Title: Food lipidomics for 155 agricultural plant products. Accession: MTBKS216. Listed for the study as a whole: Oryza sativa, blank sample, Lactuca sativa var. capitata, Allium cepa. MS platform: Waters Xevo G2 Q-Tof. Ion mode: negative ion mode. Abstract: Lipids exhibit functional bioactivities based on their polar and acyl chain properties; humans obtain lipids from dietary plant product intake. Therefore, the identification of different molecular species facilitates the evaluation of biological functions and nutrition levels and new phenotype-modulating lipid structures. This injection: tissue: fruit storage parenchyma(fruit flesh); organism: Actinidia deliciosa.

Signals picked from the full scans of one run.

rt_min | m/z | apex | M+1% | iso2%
12.62 | 261.898 | 2.5e2 | - | -
12.63 | 148.048 | 1.5e2 | - | -
12.63 | 123.058 | 2.9e2 | - | -
12.63 | 699.497 | 1.7e2 | - | -
12.64 | 109.039 | 4.5e2 | - | -
12.64 | 130.996 | 1.7e2 | - | -
12.64 | 142.880 | 4.1e2 | - | -
12.64 | 181.938 | 1.2e2 | - | -
12.64 | 318.721 | 2.2e2 | - | -
12.65 | 698.502 | 1.8e2 | - | -
12.65 | 693.449 | 1.5e2 | - | -
12.66 | 672.471 | 2.4e2 | - | -
12.67 | 157.933 | 1.7e2 | - | -
12.68 | 200.860 | 1.4e2 | - | -
12.68 | 756.449 | 9.4e1 | - | -
12.69 | 134.036 | 2.1e2 | - | -
12.69 | 182.839 | 1.1e2 | - | -
12.70 | 133.014 | 2.8e2 | - | -
12.70 | 148.053 | 1.4e2 | - | -
12.70 | 142.885 | 4.1e2 | - | -
12.70 | 201.959 | 9.5e1 | - | -
12.70 | 696.458 | 3.1e2 | - | -
12.71 | 324.712 | 2.3e2 | - | -
12.71 | 197.807 | 1.7e2 | - | -
12.72 | 110.028 | 1.3e2 | - | -
12.72 | 107.026 | 1.2e2 | - | -
12.73 | 142.882 | 2.5e2 | - | -
12.74 | 144.882 | 3.4e2 | - | -
12.74 | 219.842 | 2.0e2 | - | -
12.74 | 158.973 | 4.2e2 | - | -
12.74 | 671.467 | 3.1e2 | - | -
12.74 | 699.495 | 1.4e2 | - | -
12.75 | 187.943 | 4.6e2 | - | -
12.75 | 221.844 | 3.0e2 | - | -
12.75 | 133.021 | 2.2e2 | - | -
12.76 | 139.009 | 1.6e2 | - | -
12.76 | 115.006 | 1.4e2 | - | -
12.76 | 162.841 | 1.4e2 | - | -
12.76 | 219.849 | 4.9e2 | - | -
12.76 | 102.950 | 1.6e2 | - | -
12.77 | 121.041 | 2.5e2 | - | -
12.77 | 134.895 | 2.0e2 | - | -
12.78 | 320.716 | 4.8e2 | - | -
12.78 | 160.843 | 2.0e2 | - | -
12.79 | 221.846 | 2.9e2 | - | -
12.79 | 136.051 | 2.6e2 | - | -
12.79 | 669.450 | 2.5e2 | - | -
12.79 | 144.880 | 4.2e2 | - | -
12.79 | 122.036 | 1.9e2 | - | -
12.79 | 182.839 | 1.2e2 | - | -
12.80 | 671.457 | 4.2e2 | - | -
12.80 | 146.967 | 1.7e2 | - | -
12.81 | 696.469 | 3.5e2 | - | -
12.81 | 158.973 | 2.7e2 | - | -
12.81 | 231.932 | 1.2e2 | - | -
12.81 | 139.008 | 1.2e2 | - | -
12.81 | 160.892 | 1.1e2 | - | -
12.82 | 158.977 | 3.6e2 | - | -
12.82 | 134.037 | 1.2e2 | - | -
12.82 | 341.910 | 1.1e2 | - | -
12.83 | 693.440 | 2.5e2 | - | -
12.83 | 695.473 | 3.5e2 | - | -
12.84 | 324.708 | 2.9e2 | - | -
12.84 | 187.945 | 2.3e2 | - | -
12.84 | 318.715 | 1.0e2 | - | -
12.84 | 130.041 | 2.9e2 | - | -
12.85 | 142.884 | 3.5e2 | - | -
12.85 | 174.952 | 1.2e2 | - | -
12.86 | 320.719 | 3.9e2 | - | -
12.86 | 144.884 | 3.3e2 | - | -
12.87 | 111.005 | 5.1e2 | - | -
12.88 | 695.479 | 3.8e2 | - | -
12.88 | 106.041 | 2.6e2 | - | -
12.88 | 100.937 | 1.7e2 | - | -
12.88 | 173.007 | 1.0e2 | - | -
12.89 | 324.713 | 2.6e2 | - | -
12.90 | 221.843 | 3.3e2 | - | -
12.90 | 142.883 | 3.6e2 | - | -
12.90 | 231.928 | 1.1e2 | - | -
12.91 | 192.024 | 2.6e2 | - | -
12.91 | 199.946 | 1.7e2 | - | -
12.91 | 696.467 | 1.6e2 | - | -
12.91 | 182.834 | 1.5e2 | - | -
12.92 | 671.464 | 4.2e2 | - | -
12.92 | 322.710 | 3.0e2 | - | -
12.93 | 457.947 | 1.4e2 | - | -
12.93 | 173.004 | 1.2e2 | - | -
12.94 | 322.715 | 4.9e2 | - | -
12.95 | 279.909 | 1.6e2 | - | -
12.95 | 158.980 | 1.4e2 | - | -
12.96 | 318.715 | 1.4e2 | - | -
12.97 | 134.032 | 4.5e2 | - | -
12.97 | 100.929 | 2.6e2 | - | -
12.97 | 199.944 | 2.8e2 | - | -
12.97 | 155.950 | 2.3e2 | - | -
12.97 | 420.998 | 1.9e2 | - | -
12.98 | 133.014 | 3.2e2 | - | -
12.98 | 144.884 | 1.7e2 | - | -
12.98 | 669.450 | 1.4e2 | - | -
12.98 | 182.841 | 2.6e2 | - | -
